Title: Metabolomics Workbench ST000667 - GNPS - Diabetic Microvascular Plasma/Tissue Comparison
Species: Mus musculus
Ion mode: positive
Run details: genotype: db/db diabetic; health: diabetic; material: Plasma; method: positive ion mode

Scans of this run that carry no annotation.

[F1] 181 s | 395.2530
[m/z: 59.0690 Int.: 6; m/z: 98.9404 Int.: 6; m/z: 109.1020 Int.: 4; m/z: 140.9840 Int.: 7; m/z: 195.0396 Int.: 23; m/z: 195.1302 Int.: 8; m/z: 201.0439 Int.: 82; m/z: 219.0543 Int.: 21; m/z: 244.9663 Int.: 9; m/z: 274.9609 Int.: 34; m/z: 314.9855 Int.: 25; m/z: 319.1975 Int.: 20; m/z: 321.1860 Int.: 20; m/z: 321.2136 Int.: 100; m/z: 335.0465 Int.: 5; m/z: 335.2164 Int.: 15; m/z: 335.2257 Int.: 23; m/z: 339.2267 Int.: 43; m/z: 353.2291 Int.: 10; m/z: 377.3443 Int.: 16; m/z: 378.3278 Int.: 11]

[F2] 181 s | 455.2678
[m/z: 112.9922 Int.: 3; m/z: 321.2093 Int.: 100; m/z: 335.2239 Int.: 9; m/z: 339.2206 Int.: 18; m/z: 394.9902 Int.: 3; m/z: 395.2442 Int.: 20; m/z: 437.3419 Int.: 4; m/z: 455.2672 Int.: 46]

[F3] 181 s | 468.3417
[m/z: 59.0609 Int.: 6; m/z: 89.0577 Int.: 19; m/z: 89.0697 Int.: 7; m/z: 133.0864 Int.: 45; m/z: 283.1738 Int.: 100; m/z: 412.2624 Int.: 24; m/z: 433.3568 Int.: 16; m/z: 451.3530 Int.: 46; m/z: 451.3761 Int.: 51; m/z: 451.4261 Int.: 8]

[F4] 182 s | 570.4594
[m/z: 59.0658 Int.: 6; m/z: 133.0840 Int.: 2; m/z: 133.0943 Int.: 2; m/z: 177.1119 Int.: 2; m/z: 195.0366 Int.: 1; m/z: 227.1998 Int.: 3; m/z: 250.1802 Int.: 10; m/z: 327.2061 Int.: 1; m/z: 363.3494 Int.: 4; m/z: 371.2297 Int.: 32; m/z: 408.3060 Int.: 9; m/z: 471.0645 Int.: 3; m/z: 570.4515 Int.: 100]

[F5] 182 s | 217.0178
[m/z: 71.9532 Int.: 1; m/z: 98.9760 Int.: 12; m/z: 114.9159 Int.: 2; m/z: 130.9100 Int.: 1; m/z: 133.9634 Int.: 1; m/z: 157.0174 Int.: 2; m/z: 159.0473 Int.: 5; m/z: 159.0784 Int.: 2; m/z: 173.0781 Int.: 1; m/z: 174.9762 Int.: 2; m/z: 175.9867 Int.: 3; m/z: 217.0178 Int.: 100]

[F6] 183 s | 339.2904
[m/z: 55.0569 Int.: 4; m/z: 59.0634 Int.: 9; m/z: 69.0720 Int.: 4; m/z: 71.9563 Int.: 2; m/z: 81.0720 Int.: 6; m/z: 98.9768 Int.: 23; m/z: 98.9880 Int.: 3; m/z: 109.1016 Int.: 3; m/z: 111.0799 Int.: 1; m/z: 114.9587 Int.: 4; m/z: 125.0951 Int.: 6; m/z: 158.9965 Int.: 49; m/z: 159.0411 Int.: 7; m/z: 174.9329 Int.: 5; m/z: 177.0048 Int.: 7; m/z: 177.0640 Int.: 1; m/z: 194.9243 Int.: 4; m/z: 195.0307 Int.: 4; m/z: 195.0425 Int.: 4; m/z: 219.0202 Int.: 43; m/z: 219.0557 Int.: 14; m/z: 237.0231 Int.: 7; m/z: 237.0538 Int.: 5; m/z: 256.9641 Int.: 25; m/z: 265.2464 Int.: 10; m/z: 279.0729 Int.: 9; m/z: 280.9043 Int.: 3; m/z: 322.2808 Int.: 6; m/z: 339.2869 Int.: 100]

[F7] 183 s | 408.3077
[m/z: 81.0193 Int.: 13; m/z: 94.0273 Int.: 5; m/z: 122.0589 Int.: 2; m/z: 136.0738 Int.: 3; m/z: 150.0890 Int.: 6; m/z: 164.1052 Int.: 7; m/z: 178.1199 Int.: 9; m/z: 192.1359 Int.: 7; m/z: 206.1508 Int.: 10; m/z: 220.1658 Int.: 6; m/z: 221.1747 Int.: 66; m/z: 222.1836 Int.: 4; m/z: 236.1639 Int.: 3; m/z: 248.1622 Int.: 7; m/z: 249.1696 Int.: 3; m/z: 250.1776 Int.: 100; m/z: 266.1717 Int.: 41; m/z: 294.1677 Int.: 2; m/z: 362.3018 Int.: 21; m/z: 406.2925 Int.: 23; m/z: 408.3080 Int.: 78]

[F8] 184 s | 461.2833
[m/z: 76.0781 Int.: 11; m/z: 116.9743 Int.: 11; m/z: 139.0718 Int.: 12; m/z: 150.1315 Int.: 6; m/z: 174.1306 Int.: 7; m/z: 195.0347 Int.: 11; m/z: 195.1373 Int.: 100; m/z: 196.1403 Int.: 84; m/z: 234.9378 Int.: 24; m/z: 252.9458 Int.: 20; m/z: 260.9565 Int.: 12; m/z: 276.9727 Int.: 17; m/z: 332.1956 Int.: 31; m/z: 339.0005 Int.: 5; m/z: 340.9894 Int.: 14; m/z: 357.0240 Int.: 14; m/z: 359.0675 Int.: 19; m/z: 359.1651 Int.: 5; m/z: 379.2765 Int.: 43; m/z: 387.2439 Int.: 35; m/z: 387.2578 Int.: 44; m/z: 388.2520 Int.: 91; m/z: 388.2639 Int.: 45; m/z: 400.9452 Int.: 31; m/z: 401.2603 Int.: 20; m/z: 426.3158 Int.: 42; m/z: 444.3137 Int.: 68; m/z: 461.2885 Int.: 60]

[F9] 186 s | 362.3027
[m/z: 59.0625 Int.: 3; m/z: 71.0910 Int.: 5; m/z: 75.0421 Int.: 4; m/z: 97.1029 Int.: 6; m/z: 109.1024 Int.: 3; m/z: 190.9567 Int.: 2; m/z: 225.1179 Int.: 6; m/z: 227.1982 Int.: 19; m/z: 253.2525 Int.: 20; m/z: 271.2516 Int.: 2; m/z: 327.2837 Int.: 24; m/z: 327.2967 Int.: 40; m/z: 345.1503 Int.: 8; m/z: 345.2929 Int.: 28; m/z: 345.3059 Int.: 10; m/z: 349.4254 Int.: 5; m/z: 362.3005 Int.: 100]

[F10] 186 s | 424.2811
[m/z: 96.9966 Int.: 4; m/z: 123.1119 Int.: 5; m/z: 123.1189 Int.: 3; m/z: 133.0845 Int.: 3; m/z: 149.0187 Int.: 9; m/z: 177.1148 Int.: 2; m/z: 237.1515 Int.: 56; m/z: 239.1491 Int.: 10; m/z: 266.1516 Int.: 28; m/z: 364.1021 Int.: 11; m/z: 407.3289 Int.: 14; m/z: 422.2641 Int.: 26; m/z: 424.2834 Int.: 100]

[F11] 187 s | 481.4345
[m/z: 59.0626 Int.: 28; m/z: 85.1011 Int.: 1; m/z: 195.0361 Int.: 5; m/z: 223.0633 Int.: 2; m/z: 256.8757 Int.: 1; m/z: 257.0069 Int.: 1; m/z: 281.0534 Int.: 5; m/z: 347.2147 Int.: 11; m/z: 356.0665 Int.: 4; m/z: 360.9581 Int.: 3; m/z: 361.0171 Int.: 3; m/z: 372.1053 Int.: 6; m/z: 433.3352 Int.: 5; m/z: 481.4403 Int.: 100]

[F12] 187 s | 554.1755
[m/z: 73.0482 Int.: 3; m/z: 207.0316 Int.: 10; m/z: 209.0105 Int.: 3; m/z: 223.0636 Int.: 33; m/z: 225.0424 Int.: 5; m/z: 266.9999 Int.: 24; m/z: 268.9771 Int.: 6; m/z: 281.0483 Int.: 22; m/z: 285.0087 Int.: 8; m/z: 297.0830 Int.: 4; m/z: 299.0591 Int.: 4; m/z: 341.0147 Int.: 2; m/z: 341.0296 Int.: 5; m/z: 355.0714 Int.: 89; m/z: 371.1018 Int.: 100; m/z: 429.0972 Int.: 2; m/z: 445.1184 Int.: 4; m/z: 519.1359 Int.: 6; m/z: 537.1395 Int.: 7; m/z: 554.1790 Int.: 14]
